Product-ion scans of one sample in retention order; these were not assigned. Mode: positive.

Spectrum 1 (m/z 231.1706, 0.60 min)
(84.0789, 999)
(95.0452, 750)
(130.1060, 636)
(140.0735, 772)
(161.0169, 613)
(164.9810, 863)
(169.1274, 613)
(181.0383, 863)
(209.0664, 636)
(215.1265, 954)

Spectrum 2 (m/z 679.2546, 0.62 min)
(236.0809, 32)
(288.0863, 34)
(294.9955, 27)
(337.1035, 289)
(338.1068, 64)
(343.1538, 28)
(365.0646, 36)
(365.1362, 999)
(366.1347, 187)
(562.1025, 31)

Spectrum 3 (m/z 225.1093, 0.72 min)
(112.0875, 79)
(134.0982, 82)
(139.0345, 68)
(145.0964, 74)
(149.0618, 79)
(171.1025, 76)
(178.0934, 82)
(179.0768, 84)
(212.0695, 89)
(225.1084, 999)

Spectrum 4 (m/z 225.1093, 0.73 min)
(105.0353, 106)
(150.0330, 66)
(162.0524, 70)
(166.9955, 72)
(169.0457, 93)
(177.0041, 74)
(181.0814, 110)
(206.0790, 81)
(222.9987, 76)
(225.1099, 999)

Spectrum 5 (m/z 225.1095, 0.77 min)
(105.0317, 98)
(128.0619, 101)
(150.9808, 141)
(154.9177, 124)
(179.0735, 87)
(202.1160, 111)
(203.0005, 101)
(207.0694, 87)
(209.0436, 87)
(225.1132, 999)

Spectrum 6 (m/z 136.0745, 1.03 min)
(91.0522, 245)
(118.0692, 90)
(119.0454, 221)
(127.0776, 44)
(136.0750, 999)

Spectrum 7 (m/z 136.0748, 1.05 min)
(91.0548, 232)
(95.0837, 44)
(119.0475, 87)
(120.0452, 38)
(131.9761, 36)
(136.0747, 999)

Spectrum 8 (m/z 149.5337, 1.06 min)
(95.0484, 129)
(105.0329, 999)
(106.0367, 277)
(107.0365, 161)
(113.8495, 232)
(113.9621, 277)
(126.9708, 116)
(128.0165, 135)
(132.0013, 155)

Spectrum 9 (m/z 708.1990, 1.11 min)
(225.0426, 134)
(236.0587, 217)
(280.0478, 137)
(298.0528, 326)
(365.1341, 999)
(455.5525, 128)
(485.1176, 373)
(485.5609, 128)
(486.1205, 249)
(503.1415, 134)

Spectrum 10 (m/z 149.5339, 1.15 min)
(95.0494, 69)
(105.0336, 999)
(108.0408, 89)
(122.0219, 80)
(127.1141, 46)
(128.0172, 82)
(131.0007, 50)
(133.0076, 71)
(136.0735, 55)
(147.0464, 48)

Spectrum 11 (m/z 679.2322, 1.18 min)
(163.0737, 52)
(337.0992, 500)
(338.1096, 179)
(339.1077, 38)
(365.0542, 69)
(365.1349, 999)
(366.1369, 367)
(367.1393, 99)
(412.0376, 37)
(541.5015, 39)

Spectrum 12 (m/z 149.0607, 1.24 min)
(84.9611, 29)
(85.0533, 14)
(105.0327, 124)
(122.0246, 17)
(130.0066, 14)
(130.0583, 17)
(132.0124, 15)
(134.0409, 14)
(149.0598, 999)

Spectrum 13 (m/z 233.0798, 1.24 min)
(142.1269, 48)
(149.0589, 50)
(172.9547, 75)
(180.0024, 54)
(181.0882, 50)
(209.0654, 148)
(214.9545, 62)
(215.0248, 102)
(220.0258, 73)
(233.0777, 999)

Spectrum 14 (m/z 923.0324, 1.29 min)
(229.9220, 113)
(247.9308, 289)
(319.9352, 150)
(321.9273, 242)
(433.9423, 167)
(453.9475, 161)
(565.9643, 297)
(677.9743, 573)
(789.9910, 999)
(790.9882, 232)

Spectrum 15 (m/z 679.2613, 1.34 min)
(226.9492, 24)
(334.0965, 38)
(337.0656, 50)
(337.1068, 411)
(338.1055, 112)
(365.1361, 999)
(366.1394, 315)
(367.1463, 54)
(480.0616, 33)
(503.9676, 26)

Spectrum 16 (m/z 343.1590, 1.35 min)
(105.0322, 168)
(114.9360, 28)
(149.0593, 35)
(163.0748, 999)
(164.0766, 121)
(165.0855, 37)
(168.0705, 29)
(230.0584, 27)
(325.1812, 36)
(327.0877, 34)

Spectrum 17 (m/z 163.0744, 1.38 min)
(80.9419, 59)
(105.0320, 527)
(133.0270, 59)
(135.1196, 76)
(139.0488, 72)
(139.9829, 54)
(139.9985, 72)
(146.0223, 56)
(147.0040, 67)
(163.0746, 999)

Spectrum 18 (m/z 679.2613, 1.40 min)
(303.8993, 32)
(337.1022, 676)
(338.1048, 141)
(365.0734, 65)
(365.1353, 999)
(366.0998, 54)
(366.1392, 154)
(367.1449, 37)
(436.0114, 53)
(665.2063, 34)

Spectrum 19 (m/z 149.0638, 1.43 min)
(77.0391, 117)
(78.9949, 47)
(95.0516, 81)
(104.8496, 68)
(104.9906, 42)
(105.0342, 999)
(122.0209, 55)
(125.0383, 115)
(132.0572, 68)

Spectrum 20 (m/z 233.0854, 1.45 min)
(105.0334, 999)
(136.0812, 349)
(136.9349, 421)
(163.0733, 397)
(188.1259, 265)
(197.0164, 313)
(199.1354, 265)
(209.0660, 301)
(210.8891, 277)
(218.0711, 759)

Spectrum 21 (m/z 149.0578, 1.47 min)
(84.9594, 17)
(95.0462, 13)
(105.0335, 154)
(106.0230, 12)
(108.9575, 13)
(121.1017, 12)
(124.0190, 11)
(132.0039, 22)
(133.9897, 14)
(149.0593, 999)

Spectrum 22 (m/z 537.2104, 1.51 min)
(223.0913, 40)
(225.1065, 125)
(284.9146, 40)
(291.0947, 31)
(337.1041, 999)
(338.1055, 122)
(365.1374, 39)
(379.1808, 37)
(396.6573, 31)
(427.0971, 28)

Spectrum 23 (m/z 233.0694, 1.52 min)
(105.0340, 999)
(107.0385, 137)
(113.0332, 220)
(197.0139, 384)
(208.9566, 126)
(211.0316, 176)
(212.0913, 121)
(215.0206, 351)
(218.0647, 165)
(219.0080, 115)

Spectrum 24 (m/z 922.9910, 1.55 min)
(247.9289, 156)
(250.9127, 162)
(321.9285, 289)
(339.9404, 178)
(433.9420, 136)
(453.9496, 131)
(565.9622, 403)
(677.9739, 807)
(789.9894, 999)
(790.9932, 212)

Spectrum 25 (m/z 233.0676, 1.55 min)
(105.0324, 999)
(144.1042, 457)
(155.0663, 457)
(181.1222, 333)
(189.0227, 321)
(209.0598, 382)
(212.0750, 358)
(220.0513, 333)
(223.0638, 395)
(228.0100, 370)

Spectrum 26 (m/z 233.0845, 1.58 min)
(105.0312, 910)
(106.0376, 482)
(143.0380, 535)
(148.9730, 517)
(167.0738, 517)
(188.9275, 535)
(197.0117, 785)
(209.0365, 482)
(209.0638, 999)
(210.0683, 642)

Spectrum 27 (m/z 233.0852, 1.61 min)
(79.0622, 445)
(116.9767, 327)
(130.9989, 263)
(157.0854, 300)
(159.0055, 300)
(179.0069, 309)
(197.0084, 273)
(200.2476, 300)
(209.0675, 999)
(215.0573, 518)

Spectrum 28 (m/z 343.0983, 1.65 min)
(105.0341, 266)
(146.9913, 28)
(163.0745, 999)
(164.0803, 105)
(181.0446, 58)
(220.8602, 31)
(261.0391, 27)
(281.0298, 29)
(287.0788, 27)
(325.0886, 29)

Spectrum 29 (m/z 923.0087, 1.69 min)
(175.9884, 70)
(247.9310, 138)
(321.9295, 95)
(433.9451, 72)
(453.9476, 68)
(565.9610, 149)
(657.9661, 60)
(677.9781, 406)
(789.9898, 590)
(923.0136, 999)

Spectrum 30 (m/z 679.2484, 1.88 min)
(251.0066, 38)
(319.7709, 31)
(337.1050, 527)
(338.1069, 131)
(365.1357, 999)
(366.1405, 245)
(367.1412, 35)
(367.1682, 36)
(545.6388, 32)
(581.9752, 32)

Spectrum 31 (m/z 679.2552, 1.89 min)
(84.9194, 32)
(137.0459, 37)
(290.1002, 26)
(337.1043, 594)
(338.1144, 137)
(365.1360, 999)
(366.1392, 223)
(373.9559, 27)
(393.4736, 30)
(423.4775, 27)

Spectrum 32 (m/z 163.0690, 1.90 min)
(91.0531, 449)
(105.0331, 999)
(106.0503, 350)
(120.0311, 300)
(127.9864, 270)
(131.0862, 270)
(135.0419, 539)
(139.9796, 200)
(153.0199, 290)
(153.0335, 270)

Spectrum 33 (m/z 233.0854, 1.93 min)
(105.0329, 583)
(142.0724, 516)
(167.0712, 549)
(175.0686, 583)
(179.0010, 999)
(182.9893, 533)
(197.0121, 765)
(209.0664, 832)
(218.0706, 965)
(226.0931, 699)

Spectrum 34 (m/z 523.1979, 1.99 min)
(209.0788, 184)
(296.7694, 91)
(337.1055, 999)
(338.1078, 194)
(373.0345, 88)
(374.1516, 110)
(404.4826, 96)
(498.4868, 112)
(498.9976, 108)
(507.5120, 93)

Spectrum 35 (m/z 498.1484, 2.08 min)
(149.0870, 161)
(167.0058, 165)
(185.0791, 999)
(259.0782, 211)
(281.1017, 207)
(318.1329, 154)
(337.1084, 215)
(480.1433, 161)
(496.2767, 169)
(498.1489, 334)

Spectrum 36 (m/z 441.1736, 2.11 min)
(168.8272, 43)
(173.0939, 42)
(186.1246, 59)
(233.0774, 44)
(240.1321, 41)
(315.1289, 51)
(359.1745, 45)
(412.1308, 41)
(417.0919, 49)
(441.1711, 999)

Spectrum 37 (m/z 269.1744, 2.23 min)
(81.0667, 100)
(137.0966, 105)
(173.1274, 101)
(175.1112, 124)
(179.1064, 163)
(187.1479, 132)
(233.1506, 180)
(251.1615, 138)
(252.1716, 132)
(269.1762, 999)

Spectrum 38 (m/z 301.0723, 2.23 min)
(123.1169, 69)
(162.9894, 71)
(208.0726, 69)
(217.0723, 65)
(226.0234, 62)
(268.0772, 84)
(273.0660, 59)
(299.0949, 59)
(299.1518, 144)
(301.0743, 999)

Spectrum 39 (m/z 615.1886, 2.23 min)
(195.1068, 35)
(225.0767, 33)
(301.0692, 179)
(301.1147, 34)
(311.1435, 40)
(337.0522, 33)
(337.1039, 999)
(338.1048, 168)
(384.0936, 33)
(612.2673, 35)

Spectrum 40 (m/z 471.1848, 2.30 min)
(155.0748, 142)
(233.0736, 114)
(234.0850, 170)
(239.0002, 80)
(251.0458, 88)
(281.1338, 145)
(326.9150, 85)
(348.0757, 88)
(355.1476, 83)
(471.1829, 999)

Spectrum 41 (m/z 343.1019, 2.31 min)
(105.0337, 312)
(120.0798, 56)
(163.0763, 999)
(164.0787, 201)
(167.0643, 53)
(181.0433, 110)
(202.1050, 90)
(294.0482, 53)
(306.0842, 51)
(324.1982, 58)

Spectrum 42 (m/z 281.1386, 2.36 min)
(105.0290, 110)
(186.0520, 100)
(251.1259, 85)
(263.1163, 140)
(265.1436, 248)
(268.0692, 165)
(270.0699, 88)
(279.1172, 93)
(279.1775, 115)
(281.1347, 999)

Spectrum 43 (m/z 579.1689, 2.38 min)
(181.0487, 132)
(267.1552, 707)
(268.1591, 83)
(309.1354, 90)
(323.1396, 92)
(337.1049, 623)
(338.1060, 275)
(365.1382, 154)
(549.1953, 87)
(579.1640, 999)

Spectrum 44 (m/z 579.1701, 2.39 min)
(181.0493, 183)
(267.1536, 999)
(268.1643, 267)
(281.1364, 192)
(337.1098, 894)
(338.1107, 357)
(365.1310, 189)
(521.2685, 132)
(576.2383, 129)
(579.1658, 795)

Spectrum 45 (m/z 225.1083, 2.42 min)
(123.0818, 73)
(142.0639, 56)
(144.0600, 53)
(165.1238, 80)
(179.1500, 61)
(196.8109, 58)
(202.0877, 53)
(206.0890, 62)
(207.1102, 97)
(225.1078, 999)

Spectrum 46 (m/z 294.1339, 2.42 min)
(81.0683, 103)
(99.0815, 143)
(137.0267, 133)
(207.0743, 166)
(212.0495, 110)
(223.0266, 126)
(241.0407, 355)
(276.1739, 113)
(284.0777, 110)
(294.1301, 999)

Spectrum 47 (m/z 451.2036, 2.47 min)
(86.0958, 588)
(165.0557, 999)
(205.0833, 344)
(239.1175, 433)
(301.1393, 411)
(332.1280, 455)
(347.1523, 688)
(359.1604, 366)
(371.1705, 455)
(421.1819, 666)

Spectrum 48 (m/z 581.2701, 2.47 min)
(181.0517, 177)
(245.0722, 57)
(265.1453, 90)
(267.1537, 443)
(268.1525, 53)
(297.1710, 56)
(337.1042, 999)
(338.1090, 163)
(339.1042, 56)
(339.1758, 86)

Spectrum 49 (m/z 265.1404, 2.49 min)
(105.0333, 58)
(144.0545, 46)
(149.0670, 54)
(207.0981, 536)
(221.1150, 51)
(221.1478, 49)
(249.0639, 85)
(249.1440, 50)
(249.9215, 44)
(265.1376, 999)

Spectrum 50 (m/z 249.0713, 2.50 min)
(124.0857, 56)
(130.0777, 56)
(131.0862, 58)
(139.0953, 60)
(149.0946, 58)
(195.0926, 92)
(215.0228, 132)
(232.1449, 66)
(237.0452, 76)
(249.0728, 999)

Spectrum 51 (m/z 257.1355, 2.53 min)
(110.0550, 114)
(111.0783, 114)
(119.9395, 119)
(167.1335, 111)
(195.1021, 156)
(220.1172, 153)
(223.0957, 108)
(234.0728, 108)
(239.1270, 99)
(257.1375, 999)

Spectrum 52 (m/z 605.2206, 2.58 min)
(163.1226, 147)
(181.0512, 388)
(255.0836, 147)
(278.0857, 147)
(293.1325, 157)
(337.1011, 407)
(365.1375, 577)
(366.1450, 183)
(479.1519, 173)
(605.2222, 999)

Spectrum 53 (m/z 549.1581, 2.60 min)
(233.0805, 110)
(237.0356, 121)
(268.1581, 88)
(307.1522, 128)
(337.1024, 999)
(338.1111, 206)
(339.1022, 113)
(402.1739, 130)
(516.8838, 108)
(549.1545, 864)

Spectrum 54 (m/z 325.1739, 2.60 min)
(124.0762, 152)
(136.0734, 203)
(137.0768, 82)
(164.0701, 975)
(167.0706, 93)
(181.0482, 107)
(182.0801, 999)
(301.0689, 103)
(323.1116, 119)
(323.1447, 307)

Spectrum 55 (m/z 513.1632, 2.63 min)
(157.0914, 85)
(181.0498, 999)
(182.0516, 132)
(199.0594, 163)
(209.0832, 85)
(251.1197, 73)
(267.1584, 372)
(291.1153, 90)
(343.1034, 92)
(422.1750, 73)

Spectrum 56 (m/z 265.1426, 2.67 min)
(97.0639, 772)
(134.9148, 603)
(139.1089, 603)
(141.0671, 584)
(161.0997, 754)
(183.0992, 698)
(185.0430, 716)
(191.1072, 999)
(220.0934, 678)
(249.1128, 772)

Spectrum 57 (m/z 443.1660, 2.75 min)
(175.0332, 66)
(177.1165, 79)
(293.1461, 110)
(327.1169, 81)
(358.6642, 68)
(411.1161, 71)
(440.2799, 94)
(441.2126, 82)
(441.2507, 153)
(443.1699, 999)

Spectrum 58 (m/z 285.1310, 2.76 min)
(123.0403, 169)
(127.0760, 120)
(136.0812, 95)
(177.0487, 93)
(203.0912, 103)
(233.0739, 95)
(247.1231, 93)
(249.1444, 110)
(283.1573, 169)
(285.1279, 999)

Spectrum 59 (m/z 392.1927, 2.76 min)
(149.0607, 29)
(172.0639, 114)
(188.0550, 52)
(189.0641, 40)
(237.0590, 36)
(260.1500, 999)
(261.1524, 215)
(319.1080, 30)
(374.2372, 28)
(392.1914, 535)

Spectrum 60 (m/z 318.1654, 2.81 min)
(140.0415, 99)
(149.0580, 362)
(150.0628, 690)
(150.0909, 123)
(153.0570, 109)
(195.1079, 97)
(221.0632, 105)
(301.0732, 89)
(316.1595, 251)
(318.1642, 999)

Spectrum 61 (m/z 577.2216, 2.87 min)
(261.1136, 20)
(265.1436, 30)
(267.1567, 306)
(337.1043, 85)
(338.1073, 16)
(464.1477, 15)
(574.2061, 58)
(575.1672, 33)
(575.2071, 22)
(577.2261, 999)

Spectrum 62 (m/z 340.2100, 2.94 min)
(89.0586, 467)
(102.0668, 237)
(133.0841, 508)
(146.0937, 278)
(155.1010, 182)
(163.0722, 467)
(177.1121, 235)
(338.1075, 999)
(338.1657, 134)
(340.2061, 189)

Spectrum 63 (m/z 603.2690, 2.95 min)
(209.0491, 55)
(227.0583, 162)
(245.0689, 302)
(263.0810, 379)
(264.0841, 37)
(281.0945, 29)
(415.1634, 999)
(416.1688, 196)
(417.1700, 24)
(433.1766, 44)

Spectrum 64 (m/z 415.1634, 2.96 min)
(149.0588, 52)
(163.0369, 49)
(171.0355, 64)
(209.0423, 85)
(227.0598, 305)
(245.0689, 639)
(246.0689, 84)
(263.0800, 905)
(264.0856, 81)
(415.1640, 999)

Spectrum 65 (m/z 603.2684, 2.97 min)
(181.0506, 77)
(209.0485, 64)
(227.0579, 101)
(245.0705, 254)
(263.0792, 408)
(264.0827, 57)
(365.1380, 69)
(415.1629, 999)
(416.1677, 158)
(433.1756, 62)

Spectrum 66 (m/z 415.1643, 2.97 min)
(171.0334, 138)
(217.0844, 133)
(227.0621, 181)
(245.0698, 476)
(246.0745, 186)
(263.0772, 523)
(264.0840, 141)
(279.1060, 120)
(383.1509, 130)
(415.1632, 999)

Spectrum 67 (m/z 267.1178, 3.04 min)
(123.0839, 287)
(149.0968, 301)
(153.0875, 272)
(191.1060, 419)
(209.1138, 314)
(249.1129, 475)
(249.1485, 944)
(259.0867, 349)
(265.1434, 573)
(267.1171, 999)

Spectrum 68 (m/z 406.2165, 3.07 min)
(89.0594, 67)
(133.0872, 73)
(149.0591, 41)
(188.1038, 67)
(395.2303, 53)
(403.2117, 42)
(404.1786, 64)
(404.2051, 54)
(404.2272, 49)
(406.2194, 999)

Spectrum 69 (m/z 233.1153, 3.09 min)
(105.0280, 134)
(163.0649, 129)
(193.0908, 138)
(197.0072, 148)
(211.0500, 158)
(212.0968, 134)
(214.9279, 168)
(215.0170, 242)
(231.1514, 158)
(233.1126, 999)

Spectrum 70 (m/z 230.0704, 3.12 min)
(105.0332, 556)
(149.0598, 170)
(150.0628, 120)
(163.0271, 74)
(179.0017, 151)
(197.0129, 238)
(207.0528, 63)
(215.0228, 312)
(225.0654, 65)
(230.0701, 999)

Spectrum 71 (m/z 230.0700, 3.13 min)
(105.0331, 507)
(106.0359, 75)
(149.0587, 142)
(150.0632, 116)
(163.0268, 68)
(179.0024, 106)
(197.0122, 215)
(207.0529, 71)
(215.0230, 231)
(230.0697, 999)

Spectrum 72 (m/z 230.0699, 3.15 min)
(105.0331, 565)
(149.0587, 149)
(150.0638, 70)
(179.0013, 126)
(181.0365, 68)
(197.0123, 196)
(207.0556, 61)
(215.0227, 288)
(225.0654, 65)
(230.0701, 999)

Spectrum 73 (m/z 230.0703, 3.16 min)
(105.0332, 495)
(149.0597, 134)
(150.0622, 106)
(160.9906, 47)
(163.0268, 53)
(179.0003, 89)
(197.0129, 153)
(207.0521, 51)
(215.0216, 252)
(230.0701, 999)

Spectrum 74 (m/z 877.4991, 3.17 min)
(121.0665, 45)
(181.0527, 32)
(285.0596, 27)
(343.0683, 29)
(389.2266, 23)
(406.2108, 31)
(516.6566, 25)
(665.2019, 42)
(752.1622, 29)
(877.4988, 999)

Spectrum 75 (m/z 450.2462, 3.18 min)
(89.0611, 165)
(133.0876, 119)
(233.0790, 186)
(257.0690, 115)
(269.0811, 111)
(439.2495, 152)
(439.7532, 111)
(447.7372, 206)
(448.2329, 119)
(450.2423, 999)

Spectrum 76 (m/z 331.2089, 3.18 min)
(105.0321, 105)
(117.9258, 39)
(149.0591, 999)
(150.0614, 126)
(179.0004, 37)
(215.0232, 64)
(230.0742, 81)
(309.0933, 37)
(329.1947, 105)
(331.2089, 987)

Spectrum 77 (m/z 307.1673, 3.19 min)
(122.0579, 339)
(149.0590, 287)
(150.0517, 693)
(188.1091, 317)
(230.1188, 354)
(272.1268, 459)
(289.1514, 999)
(290.1399, 332)
(290.1620, 444)
(305.1351, 309)

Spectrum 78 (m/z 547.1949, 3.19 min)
(233.0791, 162)
(234.0787, 33)
(337.1051, 999)
(337.1966, 21)
(338.1081, 184)
(339.1082, 32)

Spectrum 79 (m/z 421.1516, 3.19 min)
(105.0347, 93)
(149.0594, 999)
(211.0944, 372)
(212.0995, 79)
(229.0751, 100)
(247.0857, 193)
(267.0547, 71)
(285.0623, 59)
(419.2271, 87)
(421.1562, 123)

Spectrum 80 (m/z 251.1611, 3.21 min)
(104.0308, 18)
(122.0705, 19)
(124.0348, 20)
(136.0676, 19)
(143.0722, 19)
(167.0247, 32)
(171.0437, 30)
(193.0871, 39)
(237.1297, 22)
(251.1610, 999)

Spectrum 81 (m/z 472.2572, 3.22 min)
(89.0592, 100)
(144.0775, 120)
(233.0806, 260)
(234.0856, 68)
(261.1140, 100)
(263.1264, 78)
(265.1394, 108)
(461.2714, 68)
(469.7555, 77)
(472.2573, 999)

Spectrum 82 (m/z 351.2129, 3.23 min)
(105.0316, 55)
(141.0714, 53)
(219.0646, 50)
(251.1267, 49)
(293.1360, 61)
(297.1834, 50)
(327.0454, 49)
(333.2010, 98)
(349.1552, 155)
(351.2149, 999)

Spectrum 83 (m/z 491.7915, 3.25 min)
(89.0605, 744)
(133.0848, 999)
(166.0936, 245)
(177.1162, 284)
(221.1361, 192)
(232.1282, 443)
(254.1429, 275)
(461.7663, 198)
(483.2831, 496)
(483.7847, 374)

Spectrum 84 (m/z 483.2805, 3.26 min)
(89.0585, 945)
(133.0863, 999)
(144.0779, 729)
(166.0887, 523)
(177.1112, 648)
(188.1029, 392)
(210.1153, 334)
(232.1302, 343)
(472.3010, 245)
(483.2825, 405)

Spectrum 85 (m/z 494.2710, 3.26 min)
(133.0856, 69)
(166.0932, 56)
(177.1151, 51)
(215.0240, 61)
(233.0768, 64)
(267.0544, 48)
(483.2858, 68)
(491.7880, 76)
(492.2560, 53)
(494.2682, 999)

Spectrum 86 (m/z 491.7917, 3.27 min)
(89.0619, 472)
(133.0876, 907)
(144.0751, 537)
(177.1119, 463)
(210.1158, 509)
(233.0783, 934)
(276.1520, 518)
(306.1088, 481)
(483.2791, 999)
(483.7780, 740)

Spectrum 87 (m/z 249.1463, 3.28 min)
(97.0645, 81)
(97.9682, 61)
(113.9616, 55)
(119.0855, 57)
(135.0556, 81)
(149.0509, 61)
(207.1015, 123)
(232.1288, 65)
(245.1370, 87)
(249.1452, 999)

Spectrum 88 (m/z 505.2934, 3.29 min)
(89.0583, 650)
(133.0852, 999)
(144.0757, 327)
(166.0898, 415)
(177.1124, 676)
(188.1032, 507)
(199.1257, 351)
(210.1146, 507)
(221.1410, 339)
(232.1308, 315)

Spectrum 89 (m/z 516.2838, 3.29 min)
(89.0581, 71)
(133.0855, 85)
(166.0892, 53)
(177.1113, 51)
(232.1291, 76)
(505.2943, 96)
(505.7931, 95)
(513.2803, 92)
(513.7745, 96)
(516.2849, 999)

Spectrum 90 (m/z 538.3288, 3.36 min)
(89.0585, 789)
(90.0626, 153)
(124.0805, 314)
(133.0851, 999)
(155.0979, 596)
(177.1119, 539)
(199.1250, 177)
(221.1372, 826)
(243.1500, 233)
(536.2996, 159)

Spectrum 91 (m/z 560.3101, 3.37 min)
(89.0587, 48)
(133.0856, 93)
(177.1081, 73)
(188.1035, 39)
(337.1018, 43)
(549.3210, 67)
(557.2979, 77)
(557.8295, 104)
(558.3334, 36)
(560.3106, 999)

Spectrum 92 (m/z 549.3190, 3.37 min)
(89.0594, 227)
(133.0850, 150)
(166.0888, 103)
(177.1138, 94)
(188.1015, 70)
(210.1188, 82)
(233.0775, 133)
(254.1459, 84)
(337.1044, 999)
(338.1056, 158)

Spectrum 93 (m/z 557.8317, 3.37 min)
(89.0593, 790)
(133.0870, 999)
(144.0786, 573)
(177.1149, 728)
(188.1019, 527)
(232.1299, 867)
(233.0750, 565)
(549.3120, 790)
(549.8183, 821)
(555.1943, 953)

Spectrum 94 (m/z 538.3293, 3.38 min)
(87.0417, 153)
(89.0596, 820)
(102.0667, 214)
(133.0846, 999)
(146.0927, 326)
(155.0995, 190)
(177.1104, 733)
(199.1229, 286)
(221.1413, 531)
(265.1690, 136)

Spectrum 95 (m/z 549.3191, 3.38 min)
(89.0606, 141)
(133.0863, 99)
(144.0747, 63)
(166.0916, 99)
(177.1137, 78)
(188.1039, 69)
(221.1390, 58)
(233.0806, 75)
(337.1039, 999)
(338.1082, 131)

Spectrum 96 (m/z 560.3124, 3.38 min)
(89.0594, 92)
(133.0854, 108)
(177.1122, 75)
(337.1098, 52)
(549.3300, 109)
(549.8157, 56)
(557.2995, 54)
(557.8301, 68)
(558.3342, 63)
(560.3093, 999)

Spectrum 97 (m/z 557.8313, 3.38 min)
(89.0581, 999)
(133.0875, 635)
(166.0912, 358)
(177.1134, 729)
(232.1297, 327)
(254.1422, 421)
(337.1032, 321)
(349.1602, 666)
(549.3166, 421)
(555.8600, 364)

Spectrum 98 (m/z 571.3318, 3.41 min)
(89.0604, 646)
(133.0861, 999)
(166.0895, 369)
(177.1117, 411)
(188.1019, 756)
(199.1241, 252)
(221.1380, 232)
(232.1337, 402)
(365.1370, 628)
(571.3401, 208)

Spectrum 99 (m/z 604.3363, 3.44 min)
(89.0577, 118)
(133.0868, 66)
(289.1042, 142)
(337.0998, 55)
(593.3497, 51)
(594.8628, 51)
(601.3364, 57)
(601.8657, 66)
(602.3636, 97)
(604.3383, 999)

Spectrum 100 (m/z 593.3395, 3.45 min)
(283.1685, 144)
(285.1608, 114)
(307.1691, 253)
(343.1660, 727)
(344.1719, 999)
(345.1769, 144)
(349.1826, 118)
(468.2510, 160)
(469.2524, 112)
(591.3119, 127)

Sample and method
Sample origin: Homo sapiens
MS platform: maXis
Sample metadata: material: feces
Dataset: Danone fermentation study
